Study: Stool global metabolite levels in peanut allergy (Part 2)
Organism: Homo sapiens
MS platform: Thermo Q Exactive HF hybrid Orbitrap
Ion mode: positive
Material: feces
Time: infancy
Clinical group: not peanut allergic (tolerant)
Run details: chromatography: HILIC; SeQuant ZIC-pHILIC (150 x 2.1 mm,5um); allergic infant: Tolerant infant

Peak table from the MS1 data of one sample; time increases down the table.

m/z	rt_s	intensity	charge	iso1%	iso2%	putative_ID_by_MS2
83.0611	9	1.9e6	1	2	-
100.0763	14	1.2e6	-	-	-
114.0918	16	2.1e6	1	2	-
152.1282	132	3.0e6	1	3	-
135.1018	132	2.1e6	-	-	-
72.0816	132	1.5e6	-	-	-
81.0535	132	1.1e6	-	-	-
128.9538	148	2.3e6	-	-	-
144.9823	152	1.4e6	-	-	-
89.1080	153	3.1e6	-	-	-
212.0952	160	4.3e6	1	3	1
311.2221	168	1.1e6	-	-	-	C18H31O4+
174.1281	174	3.7e6	1	7	-	2,2,4-Trimethyl-1,2-dihydroquinoline, C12H15N [M+H]+
393.2867	174	9.9e5	1	15	-
279.2324	174	8.9e5	1	8	-
259.1908	175	2.8e6	1	5	-
387.1807	178	4.8e6	1	7	1	C22H27O6+
272.2013	178	1.7e6	1	9	-
190.0503	178	8.0e5	1	8	-
223.0968	180	2.1e7	1	10	-
404.2072	180	1.7e7	1	13	2	C22H30NO6+
177.0549	180	1.1e7	1	7	-
149.0236	180	5.3e6	1	3	-
165.0915	180	8.6e5	1	7	-
280.1911	181	5.7e6	1	6	-	C16H26NO3+
288.1056	183	4.6e6	1	7	2	C16H18NO2S+
232.1700	183	3.3e6	1	7	-	C15H22NO+
243.1831	183	1.6e6	2	17	-
256.1699	183	8.8e5	-	-	-	C17H22NO+
300.1598	184	2.5e7	1	16	1	C18H22NO3+
116.0533	184	2.3e6	-	-	-
206.0672	184	1.5e6	1	6	4	C8H16NOS2+
199.1808	189	4.3e6	1	5	-	C11H23N2O+
203.1216	189	3.1e6	-	-	-
305.2109	189	1.4e6	1	16	-	C19H29O3+
187.1267	190	5.3e6	1	4	2
229.1374	190	5.3e6	1	5	2
225.1963	192	1.1e7	1	7	-
194.1179	192	2.2e6	1	7	-	C11H16NO2+
178.0358	192	1.1e6	-	-	-
305.2118	192	8.4e5	1	26	-	C19H29O3+
229.1432	193	2.3e6	1	6	-
246.1702	193	1.3e6	-	-	-	C12H24NO4+
319.1658	193	8.3e5	-	-	-
420.2291	193	7.8e5	1	21	-
213.1599	195	5.7e7	1	11	-
408.3116	195	1.8e6	1	16	-	C24H42NO4+
348.2750	195	1.7e6	1	9	-
391.2841	195	1.5e6	1	23	-	C24H39O4+
171.1493	197	4.1e7	1	9	-	C9H19N2O+
210.1128	197	5.0e6	1	6	-	C11H16NO3+
348.2739	197	1.6e6	1	9	-
242.1388	197	1.3e6	1	8	-
303.1704	199	6.2e6	1	7	-	C17H23N2O3+
175.0902	199	1.5e6	-	-	-
785.5932	200	3.8e6	1	48	13	C48H81O8+
279.1705	200	2.6e6	1	12	-	C15H23N2O3+
410.3266	202	4.1e7	1	20	1	C24H44NO4+
595.3490	202	2.1e7	1	19	4
357.2789	202	1.3e7	1	12	1
397.2131	202	1.1e6	1	21	-
432.2820	202	8.1e5	1	23	-
432.2787	202	8.1e5	1	23	-
593.3338	205	4.5e7	1	28	-
221.0746	205	8.4e6	1	6	2	2-(4-Morpholinyl)benzothiazole, C11H12N2OS [M+H]+
354.2025	205	4.1e6	1	10	-	C17H28N3O5+
307.2015	205	3.7e6	1	8	5	C17H27N2O3+
314.2074	205	2.2e6	1	12	-
388.2546	205	1.7e6	1	14	-	C16H34O9 [M+NH4]+
305.1861	206	2.1e7	1	10	1
245.1862	206	1.7e7	1	5	-
289.1039	206	3.7e6	1	8	5
234.1340	206	8.4e5	-	-	-
591.3186	209	3.1e7	1	23	-
180.1021	209	6.2e6	1	5	-	C10H14NO2+
157.1338	209	3.6e6	1	4	-
344.2284	209	3.1e6	1	9	7	C14H30O8 [M+NH4]+
201.1600	209	2.1e6	1	6	-	C10H21N2O2+
159.1131	209	1.8e6	-	-	-
156.1386	209	1.6e6	1	5	9
285.1807	209	1.1e6	1	12	-
257.1319	211	2.6e7	1	6	2
184.0607	211	1.1e7	1	4	-
300.2020	211	5.4e6	1	4	12	C12H26O7 [M+NH4]+
265.1547	211	1.1e6	1	12	-
212.0744	211	8.5e5	-	-	-
231.1706	213	1.7e7	1	6	-
239.1492	213	2.1e6	1	5	5	C10H23O6+
319.1657	213	1.8e6	1	10	-	C17H23N2O4+
263.1425	213	1.4e6	-	-	-
187.1444	215	6.6e6	1	4	-	N-(5-acetamidopentyl)acetamide, C9H18N2O2 [M+H]+
256.1758	215	5.6e6	1	3	-
287.1063	215	4.4e6	-	-	-
426.3215	215	8.8e5	1	18	-
273.1268	217	5.1e6	1	4	-
337.1760	217	1.2e6	1	14	-
534.2929	219	4.1e7	1	24	1	C26H40N5O7+
551.3212	219	1.1e6	1	22	-
174.1129	221	8.4e5	-	-	-
522.2430	221	8.0e5	1	26	-
268.1657	222	1.1e7	1	6	1	C13H22N3O3+
117.1027	222	1.4e6	-	-	-
340.1863	222	1.3e6	1	14	-
195.1229	224	5.1e6	1	4	-
188.1284	224	3.7e6	1	5	-
212.1495	224	1.9e6	1	5	-
244.0970	225	5.2e6	1	8	-	C14H14NO3+
261.1235	225	3.5e6	1	7	-	C14H17N2O3+
195.1133	225	1.1e6	1	10	-
114.0917	227	2.2e7	1	3	-
212.0953	227	4.5e6	-	-	-
145.0974	227	2.9e6	1	4	-
217.1549	227	1.8e6	1	7	-
143.1182	227	1.6e6	1	6	-
132.1023	227	9.9e5	-	-	-	C6H14NO2+
173.1287	229	4.3e6	1	4	-	N-(4-acetamidobutyl)acetamide, C8H16N2O2 [M+H]+
256.1690	233	2.0e6	1	14	-	C17H22NO+
100.0577	233	9.5e5	-	-	-
167.0858	233	7.8e5	-	-	-
254.1499	235	8.7e7	1	12	-	C12H20N3O3+
80.0502	236	1.8e7	-	-	-
556.2735	237	1.5e6	1	28	-	C26H39N5NaO7+
353.2193	239	7.8e5	-	-	-
100.0578	240	7.3e6	-	-	-
199.1946	240	2.3e6	-	-	-
100.1121	240	1.1e6	-	-	-
100.0392	240	1.0e6	-	-	-
199.0919	242	1.9e6	-	-	-
151.0968	242	1.3e6	-	-	-
100.0576	243	3.8e6	-	-	-
99.8384	243	1.3e6	-	-	-
100.3148	243	1.2e6	-	-	-
168.1130	243	1.0e6	-	-	-
276.1304	243	9.3e5	-	-	-
122.0577	243	8.1e5	-	-	-
201.1510	245	1.2e6	-	-	-
100.0582	246	1.0e7	-	-	-
199.0940	246	2.8e6	-	-	-
99.8393	246	8.2e5	-	-	-
100.0762	248	1.6e9	1	7	-
151.0967	248	1.1e6	-	-	-
199.1441	250	6.3e8	1	10	-	C10H19N2O2+
141.1024	250	3.9e6	-	-	-
200.1418	250	2.0e6	1	13	-
100.0399	250	1.3e6	-	-	-
168.1233	250	1.3e6	-	-	-
276.1319	250	8.8e5	-	-	-
100.0885	250	8.2e5	-	-	-
100.0943	251	1.0e7	1	7	-
101.0732	251	3.5e6	-	-	-
168.1133	251	2.2e6	-	-	-
100.0857	251	2.0e6	-	-	-
80.0501	253	1.4e7	-	-	-
100.1123	253	1.4e6	-	-	-
100.3140	253	8.6e5	-	-	-
102.0827	254	1.7e6	-	-	-
100.0658	254	1.0e6	-	-	-
206.1389	256	1.0e6	-	-	-
100.0873	256	9.2e5	-	-	-
203.1386	256	7.9e5	-	-	-
100.0582	257	9.1e6	1	8	-
141.1024	257	2.5e6	-	-	-
122.0581	257	1.1e6	-	-	-
206.1381	257	8.7e5	-	-	-
151.0968	259	1.2e6	-	-	-
188.1286	259	1.0e6	-	-	-
100.0584	260	6.2e6	-	-	-
199.1959	260	1.5e6	-	-	-
140.0343	260	7.8e5	-	-	-
96.0449	262	2.4e6	-	-	-
217.1548	262	2.0e6	1	14	-
190.0502	262	1.2e6	-	-	-
140.0345	265	1.3e6	-	-	-
230.1494	265	7.8e5	-	-	-
118.0865	267	2.6e7	-	-	-
100.0948	267	2.3e6	-	-	-
86.0606	267	1.5e6	-	-	-
230.1506	267	9.1e5	-	-	-
237.1241	270	2.0e6	-	-	-
190.0501	270	1.2e6	-	-	-
100.0583	271	1.6e6	-	-	-
159.1132	271	8.9e5	-	-	-
131.0818	273	4.3e6	1	2	-
89.0715	275	4.3e6	-	-	-
244.0969	275	3.2e6	1	6	-	C14H14NO3+
135.1018	275	1.1e6	-	-	-
235.1853	276	3.5e6	-	-	-
768.4036	276	1.2e6	1	44	7
235.0556	278	3.1e6	-	-	-
83.0610	278	1.1e6	-	-	-
98.0605	278	1.1e6	-	-	-
235.0533	281	4.3e6	1	13	-
535.2984	281	9.3e5	1	33	-
110.0714	282	1.1e6	-	-	-
235.1191	284	1.1e9	1	12	-	C11H15N4O2+
210.1127	284	2.7e6	-	-	-
300.1368	284	1.7e6	1	21	-
257.1008	286	2.8e6	1	13	-
469.2291	286	2.1e6	1	22	-	C22H29N8O4+
83.0610	287	1.0e6	-	-	-
235.1858	289	3.6e6	-	-	-
469.2322	289	1.6e6	1	29	-	C22H29N8O4+
534.2942	292	1.3e6	-	-	-	C26H40N5O7+
234.2639	292	1.0e6	-	-	-
235.1835	293	3.8e6	-	-	-
152.1285	293	1.2e6	-	-	-
235.0547	294	3.7e6	-	-	-
235.9790	294	8.6e5	-	-	-
300.1378	296	1.7e6	-	-	-
154.0976	298	1.9e7	-	-	-
127.0506	298	8.2e5	-	-	-
69.0455	299	2.3e6	-	-	-
160.0971	299	2.0e6	1	7	-
489.2552	299	1.7e6	1	28	-
489.2589	301	1.5e6	1	21	-
245.5966	301	1.0e6	2	24	-
174.1128	303	4.1e6	1	8	-
300.1379	303	1.7e6	1	14	-
283.1065	303	1.2e6	1	25	-	C16H15N2O3+
153.0661	304	7.8e6	1	4	-
199.1079	304	2.7e6	-	-	-
229.1186	304	1.9e6	-	-	-	C10H17N2O4+
202.1076	304	8.6e5	-	-	-
232.1552	306	7.9e5	-	-	-
218.0927	310	2.9e6	1	7	-	C11H12N3O2+
255.1453	312	1.6e8	1	12	-	C11H19N4O3+
195.1132	312	2.1e6	-	-	-	C10H15N2O2+
202.1805	312	1.7e6	-	-	-
185.0924	312	1.5e6	-	-	-
135.1020	312	1.1e6	-	-	-
143.0819	312	9.4e5	-	-	-
116.0710	313	6.4e7	1	3	-
238.1186	313	4.3e7	1	8	-
277.1272	313	5.1e6	-	-	-
256.1426	315	8.6e5	1	7	-
235.1853	316	8.2e5	-	-	-
226.1191	320	3.8e6	-	-	-	C10H16N3O3+
235.0524	320	7.9e5	-	-	-
256.1291	323	1.3e6	1	11	-
212.1031	324	1.2e7	-	-	-
203.1394	324	6.5e6	-	-	-
283.1078	324	1.7e6	1	18	-	C16H15N2O3+
287.6570	326	1.8e6	2	26	-
248.1494	327	1.2e7	1	4	-
251.1141	327	6.9e6	1	5	-	C11H15N4O3+
233.1502	327	3.4e6	1	6	-
229.1548	327	2.6e6	-	-	-
186.0765	327	2.0e6	-	-	-
287.6555	327	1.5e6	2	31	-
230.1390	327	1.4e6	1	10	-	C11H20NO4+
256.1296	327	1.3e6	1	11	-
228.0693	327	9.7e5	-	-	-
236.1169	330	8.2e5	-	-	-
233.1040	331	1.8e6	1	7	-
234.0879	331	1.4e6	-	-	-
196.0973	331	9.9e5	1	21	-
199.1444	331	8.5e5	-	-	-
124.0396	333	4.6e7	1	4	-
148.0971	333	3.4e6	1	5	-
240.0866	333	1.3e6	-	-	-	C11H14NO5+
113.0714	337	1.6e7	1	2	-
146.0815	338	3.1e6	1	4	-
287.6574	338	9.6e5	-	-	-
227.1641	338	8.9e5	-	-	-
209.0924	340	8.0e6	-	-	-
227.1658	341	9.8e5	-	-	-
154.0615	343	1.3e6	-	-	-
186.1241	343	8.1e5	1	10	-
229.1074	346	9.8e5	1	15	-
190.1077	347	3.1e6	-	-	-	C8H16NO4+
227.1640	347	1.2e6	1	13	-
154.0615	347	1.2e6	-	-	-
475.1803	349	4.6e6	1	15	-	C20H28N4NaO8+
249.0848	349	3.8e6	1	6	-
113.0350	349	1.4e6	-	-	-
227.0397	355	1.1e6	1	13	-
116.0710	356	8.8e7	1	5	-
248.1500	356	8.1e5	-	-	-
134.0814	357	1.1e7	1	2	-
342.1660	357	3.0e6	1	10	-	C15H24N3O6+
264.1446	357	1.6e6	-	-	-	C11H22NO6+
170.0815	357	1.6e6	-	-	-	C8H12NO3+
227.1638	357	1.2e6	-	-	-
218.1028	357	9.8e5	-	-	-
231.1339	357	8.5e5	1	12	-
236.1130	359	4.3e6	-	-	-
264.1436	359	1.5e6	-	-	-	C11H22NO6+
227.0414	360	1.2e6	1	12	-
701.2768	361	9.0e5	1	36	-
453.1983	363	5.3e7	1	12	1
244.1294	363	4.0e6	1	6	5
227.1658	363	1.1e6	-	-	-
204.0871	363	8.3e5	-	-	-
227.1640	367	9.4e5	-	-	-
154.0502	368	2.6e6	-	-	-
264.1446	368	9.5e5	-	-	-	C11H22NO6+
200.0922	370	1.2e6	-	-	-
213.0874	371	3.3e6	1	11	-
160.0971	372	7.1e6	-	-	-
99.0559	372	4.0e6	1	2	-
224.1404	372	7.8e5	1	9	-
167.0918	376	2.5e6	1	4	-
193.5913	376	1.4e6	-	-	-
150.1129	378	1.1e6	-	-	-
229.0972	378	8.0e5	-	-	-
189.1237	381	4.6e6	-	-	-
185.1289	381	1.7e6	-	-	-	C9H17N2O2+
235.1801	381	1.3e6	-	-	-
179.5667	381	8.3e5	-	-	-
150.1129	384	2.1e6	1	4	-
260.1610	384	1.0e6	1	11	-	C11H22N3O4+
172.0972	384	1.0e6	-	-	-
220.1184	386	9.0e6	1	3	-
178.5588	386	3.4e6	2	11	-
136.0621	386	2.9e6	-	-	-
171.1496	386	1.3e6	1	7	-	C9H19N2O+
206.5990	386	9.0e5	-	-	-
204.1236	386	8.4e5	1	10	-
231.1130	387	7.8e6	1	7	-
188.0921	391	2.5e6	1	5	-
219.1344	391	2.2e6	-	-	-
148.0972	391	1.8e6	1	5	-
176.0920	392	7.9e6	1	4	-	C7H14NO4+
328.1400	392	1.7e6	1	9	-
215.1395	392	1.4e6	1	8	-
112.0398	394	2.7e6	-	-	-
260.0924	394	1.4e6	1	10	-
433.2386	394	8.9e5	1	17	-	C20H37N2O6S+
433.2352	394	8.0e5	1	19	-	C20H37N2O6S+
242.1024	395	4.6e6	1	6	-
260.0913	395	1.2e6	1	12	-
234.1338	398	5.4e6	-	-	-
412.1654	398	2.5e6	1	11	-
328.1402	398	1.3e6	-	-	-
166.0727	399	6.5e6	1	3	-
159.0768	399	2.5e6	1	4	-
215.1030	399	2.1e6	1	6	-	C9H15N2O4+
264.0980	399	1.1e6	1	8	-	C12H14N3O4+
240.0868	399	1.0e6	1	9	-
171.0767	401	4.7e6	1	5	-
206.5864	401	4.4e6	-	-	-
264.0987	401	1.1e6	1	9	-	C12H14N3O4+
235.1809	401	9.4e5	1	12	-
114.0667	401	9.4e5	-	-	-
86.0607	402	1.5e6	-	-	-
329.1539	405	8.6e5	-	-	-
146.0814	407	1.0e7	1	3	-
158.0816	407	1.8e6	-	-	-
143.0819	409	1.4e6	1	5	-
554.2485	409	1.0e6	1	25	-
554.2459	409	9.5e5	1	26	-
328.1504	411	2.0e7	1	6	1
132.0658	411	1.5e7	1	2	-
114.0554	411	7.6e6	1	2	-
212.1031	411	5.3e6	1	3	-
101.0716	411	1.2e6	-	-	-
252.1425	411	9.8e5	2	21	-
141.0662	412	2.1e6	-	-	-
204.1233	413	7.9e5	-	-	-
250.1289	415	1.1e6	1	12	-
144.1021	417	1.4e7	1	3	-
162.0765	417	9.7e5	-	-	-
250.1281	418	8.6e5	1	15	-
166.0865	423	3.9e7	-	-	-
120.0812	423	4.7e6	1	4	-
115.0871	423	1.7e6	-	-	-
167.0915	424	9.2e7	1	5	1
176.1137	424	1.8e7	-	-	-
392.1828	424	1.8e6	-	-	-
392.1801	424	1.8e6	-	-	-
129.1051	424	9.6e5	-	-	-
407.2225	424	9.0e5	1	21	-	C18H35N2O6S+
393.1848	426	1.3e6	1	13	-
415.1704	426	1.2e6	1	15	-
407.2194	426	1.1e6	1	17	-	C18H35N2O6S+
263.1098	426	1.1e6	1	9	-
258.1539	426	1.0e6	-	-	-	C9H24NO7+
164.0744	426	8.4e5	-	-	-
184.1182	427	6.3e7	1	5	-
189.0735	427	1.9e7	-	-	-
241.1284	427	3.1e6	1	5	5	C9H21O7+
149.0813	427	1.6e6	-	-	-
415.1669	427	1.2e6	1	15	-
258.1554	427	1.1e6	-	-	-	C9H24NO7+
393.1873	427	1.1e6	1	15	-
138.0496	429	9.0e5	-	-	-
137.0459	433	3.4e7	-	-	-
190.0978	436	1.8e6	1	8	-
190.1076	438	2.2e6	1	6	-
294.1548	440	2.7e7	1	5	1
174.0763	440	1.3e7	1	4	-
212.0955	444	9.1e6	1	2	2
230.1135	445	3.3e6	1	6	-	C9H16N3O4+
282.1197	445	2.9e6	1	6	-
235.1805	445	1.1e6	1	14	-
172.0972	445	9.1e5	-	-	-
89.1080	446	1.6e6	-	-	-
176.0921	447	1.8e6	-	-	-
218.1026	450	2.1e6	-	-	-
295.1585	450	1.0e6	-	-	-
